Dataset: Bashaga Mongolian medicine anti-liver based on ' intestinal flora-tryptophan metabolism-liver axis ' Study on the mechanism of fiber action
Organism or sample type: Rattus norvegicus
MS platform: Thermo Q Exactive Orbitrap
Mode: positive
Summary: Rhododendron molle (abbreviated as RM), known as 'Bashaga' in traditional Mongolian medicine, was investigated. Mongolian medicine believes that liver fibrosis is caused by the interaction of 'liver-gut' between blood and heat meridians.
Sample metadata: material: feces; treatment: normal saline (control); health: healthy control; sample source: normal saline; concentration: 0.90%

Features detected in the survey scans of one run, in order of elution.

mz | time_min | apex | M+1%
239.1646 | 3.88 | 1.4e6 | -
412.3060 | 3.88 | 1.0e6 | -
279.1595 | 3.88 | 8.9e5 | -
609.3289 | 3.88 | 8.9e5 | -
139.1120 | 3.88 | 8.5e5 | -
190.0502 | 3.88 | 7.6e5 | -
427.3215 | 3.88 | 6.7e5 | -
297.1686 | 3.88 | 6.7e5 | -
425.2514 | 3.88 | 6.7e5 | -
273.1852 | 3.88 | 6.0e5 | -
263.1645 | 3.88 | 5.6e5 | -
449.3270 | 3.88 | 4.6e5 | -
409.3103 | 3.88 | 4.4e5 | -
461.2895 | 3.88 | 3.8e5 | -
341.2478 | 3.88 | 3.5e5 | -
423.2891 | 3.88 | 3.1e5 | -
303.1957 | 3.88 | 3.0e5 | -
401.2324 | 3.88 | 2.8e5 | -
407.2943 | 3.88 | 2.6e5 | -
333.2063 | 3.91 | 1.6e6 | 21
221.1540 | 3.91 | 1.5e6 | -
333.2427 | 3.91 | 1.4e6 | -
455.3158 | 3.91 | 1.4e6 | 38
447.3110 | 3.91 | 9.3e5 | 30
349.2011 | 3.91 | 9.2e5 | -
281.1384 | 3.91 | 8.1e5 | -
501.3070 | 3.91 | 7.7e5 | -
369.2426 | 3.91 | 7.6e5 | -
257.1747 | 3.91 | 7.3e5 | -
440.1946 | 3.91 | 7.0e5 | 61
359.2583 | 3.91 | 6.3e5 | -
331.1909 | 3.91 | 4.4e5 | -
271.2060 | 3.91 | 4.1e5 | -
193.1590 | 3.91 | 4.1e5 | -
457.2955 | 3.91 | 4.1e5 | -
393.2263 | 3.91 | 4.0e5 | -
487.3424 | 3.91 | 3.2e5 | -
337.2010 | 3.91 | 2.6e5 | -
293.1862 | 3.91 | 2.5e5 | -
437.4405 | 3.95 | 1.5e6 | -
305.1859 | 3.95 | 1.2e6 | -
384.2382 | 3.95 | 9.8e5 | -
128.1431 | 3.95 | 9.2e5 | -
327.1680 | 3.95 | 5.9e5 | -
301.2166 | 3.95 | 5.4e5 | -
299.2371 | 3.95 | 5.4e5 | -
212.1281 | 3.95 | 5.3e5 | -
111.9849 | 3.95 | 5.1e5 | -
295.1528 | 3.95 | 5.1e5 | -
321.2427 | 3.99 | 9.8e5 | -
613.3600 | 3.99 | 9.6e5 | 39
319.2271 | 3.99 | 9.4e5 | -
132.0810 | 3.99 | 7.7e5 | -
373.3058 | 3.99 | 7.7e5 | -
347.2220 | 3.99 | 7.2e5 | -
427.2841 | 3.99 | 7.0e5 | 30
315.1959 | 3.99 | 6.3e5 | -
441.3001 | 3.99 | 6.3e5 | -
391.2097 | 3.99 | 6.3e5 | -
331.2480 | 3.99 | 6.0e5 | -
563.3560 | 3.99 | 5.1e5 | -
447.2733 | 3.99 | 5.0e5 | -
287.2008 | 3.99 | 5.0e5 | -
463.3055 | 3.99 | 4.6e5 | -
367.2484 | 3.99 | 4.1e5 | -
545.3451 | 3.99 | 4.0e5 | -
317.2479 | 3.99 | 2.8e5 | -
321.2065 | 3.99 | 2.1e5 | -
484.2443 | 3.99 | 1.9e5 | -
363.2530 | 4.02 | 1.9e6 | -
473.3266 | 4.02 | 1.6e6 | -
403.2483 | 4.02 | 1.2e6 | 25
253.1436 | 4.02 | 1.0e6 | -
347.2430 | 4.02 | 9.1e5 | -
137.0599 | 4.02 | 8.8e5 | -
247.1696 | 4.02 | 7.6e5 | -
385.2380 | 4.02 | 5.3e5 | -
401.1622 | 4.02 | 5.1e5 | -
464.2839 | 4.02 | 3.5e5 | -
459.2733 | 4.02 | 3.5e5 | -
299.2008 | 4.02 | 3.3e5 | -
177.1640 | 4.02 | 3.2e5 | -
295.1907 | 4.02 | 3.0e5 | -
257.1901 | 4.02 | 2.9e5 | -
341.2111 | 4.02 | 2.9e5 | -
549.3770 | 4.02 | 2.5e5 | -
561.3404 | 4.02 | 2.3e5 | -
259.1695 | 4.02 | 2.1e5 | -
319.1908 | 4.02 | 2.1e5 | -
375.2533 | 4.02 | 2.0e5 | -
110.5195 | 4.02 | 1.8e5 | -
182.1179 | 4.06 | 1.8e6 | -
164.1073 | 4.06 | 1.1e6 | -
414.3217 | 4.06 | 6.8e5 | -
401.2685 | 4.06 | 6.6e5 | -
416.2467 | 4.06 | 6.1e5 | -
457.2565 | 4.06 | 4.3e5 | -
399.2529 | 4.06 | 4.3e5 | -
417.2254 | 4.06 | 4.2e5 | -
453.3365 | 4.06 | 3.3e5 | -
112.5194 | 4.06 | 2.1e5 | -
383.2583 | 4.06 | 2.1e5 | -
125.0601 | 4.06 | 2.1e5 | -
225.1486 | 4.06 | 1.5e5 | -
277.1438 | 4.09 | 1.7e6 | -
195.1385 | 4.09 | 1.4e6 | -
110.5223 | 4.09 | 8.9e5 | -
417.2635 | 4.09 | 7.6e5 | -
245.1538 | 4.09 | 7.6e5 | -
412.1969 | 4.09 | 6.0e5 | -
472.3495 | 4.09 | 4.7e5 | -
277.1802 | 4.09 | 3.1e5 | -
217.1593 | 4.09 | 2.8e5 | -
199.1484 | 4.09 | 1.7e5 | -
477.2839 | 4.09 | 1.6e5 | -
363.3009 | 4.13 | 1.8e6 | 26
367.3323 | 4.13 | 1.5e6 | -
246.0586 | 4.13 | 1.2e6 | -
214.2533 | 4.13 | 1.2e6 | -
351.2163 | 4.13 | 1.1e6 | -
135.1171 | 4.13 | 1.0e6 | -
339.2534 | 4.13 | 8.8e5 | -
384.2596 | 4.13 | 7.4e5 | -
359.2217 | 4.13 | 4.8e5 | -
361.2377 | 4.13 | 4.2e5 | -
313.2166 | 4.13 | 3.2e5 | -
357.2796 | 4.13 | 3.2e5 | -
419.2795 | 4.13 | 2.5e5 | -
353.1948 | 4.13 | 2.0e5 | -
139.0756 | 4.13 | 1.9e5 | -
236.1730 | 4.13 | 1.6e5 | -
333.2637 | 4.17 | 1.1e6 | -
315.2533 | 4.17 | 9.7e5 | -
150.0917 | 4.17 | 6.3e5 | -
439.3575 | 4.17 | 5.5e5 | -
475.3057 | 4.17 | 4.4e5 | -
384.3952 | 4.17 | 1.9e5 | -
347.3061 | 4.20 | 1.9e6 | -
302.2329 | 4.20 | 9.3e5 | -
359.2696 | 4.20 | 3.4e5 | -
467.3159 | 4.20 | 1.9e5 | -
277.2165 | 4.24 | 1.8e6 | -
487.3056 | 4.24 | 8.1e5 | 34
379.2466 | 4.24 | 6.0e5 | -
229.1438 | 4.24 | 5.5e5 | -
303.2321 | 4.24 | 4.2e5 | -
433.3321 | 4.24 | 3.9e5 | -
305.2113 | 4.24 | 2.2e5 | -
191.1433 | 4.24 | 1.6e5 | -
171.1171 | 4.24 | 1.6e5 | -
267.1957 | 4.28 | 1.8e6 | -
123.0444 | 4.28 | 8.9e5 | -
285.2063 | 4.28 | 6.0e5 | -
412.2356 | 4.28 | 4.6e5 | -
485.3266 | 4.28 | 4.3e5 | -
165.1277 | 4.28 | 4.2e5 | -
501.3205 | 4.28 | 3.9e5 | -
231.1746 | 4.28 | 3.6e5 | -
385.2741 | 4.28 | 3.3e5 | -
323.2220 | 4.28 | 3.2e5 | -
147.0443 | 4.28 | 2.8e5 | -
381.2266 | 4.28 | 2.8e5 | -
503.2997 | 4.28 | 2.7e5 | -
422.2903 | 4.28 | 2.6e5 | -
343.2274 | 4.28 | 2.1e5 | -
549.3409 | 4.28 | 1.9e5 | -
180.9901 | 4.28 | 1.8e5 | -
307.2267 | 4.28 | 1.7e5 | -
471.2751 | 4.28 | 1.7e5 | -
259.2058 | 4.28 | 1.7e5 | -
501.2834 | 4.28 | 1.7e5 | -
517.3142 | 4.28 | 1.6e5 | -
293.1745 | 4.28 | 1.6e5 | -
351.2533 | 4.31 | 1.9e6 | -
365.3167 | 4.31 | 1.8e6 | 21
391.2848 | 4.31 | 1.7e6 | 31
267.1594 | 4.31 | 1.3e6 | -
277.1437 | 4.31 | 1.2e6 | -
325.1998 | 4.31 | 1.1e6 | -
317.2113 | 4.31 | 1.0e6 | 19
337.2527 | 4.31 | 9.7e5 | -
415.3212 | 4.31 | 9.5e5 | 35
218.0541 | 4.31 | 8.9e5 | -
315.2323 | 4.31 | 8.0e5 | -
395.2411 | 4.31 | 7.9e5 | -
249.1488 | 4.31 | 7.3e5 | -
133.0651 | 4.31 | 7.2e5 | -
491.3366 | 4.31 | 6.8e5 | -
147.1171 | 4.31 | 5.6e5 | -
349.2377 | 4.31 | 5.1e5 | -
547.3610 | 4.31 | 5.0e5 | -
233.1539 | 4.31 | 4.9e5 | -
207.0655 | 4.31 | 4.6e5 | -
398.2393 | 4.31 | 4.6e5 | -
289.2164 | 4.31 | 4.0e5 | -
486.3287 | 4.31 | 3.8e5 | -
273.2214 | 4.31 | 3.2e5 | -
419.2418 | 4.31 | 3.1e5 | -
375.2154 | 4.31 | 3.1e5 | -
470.2760 | 4.31 | 2.6e5 | -
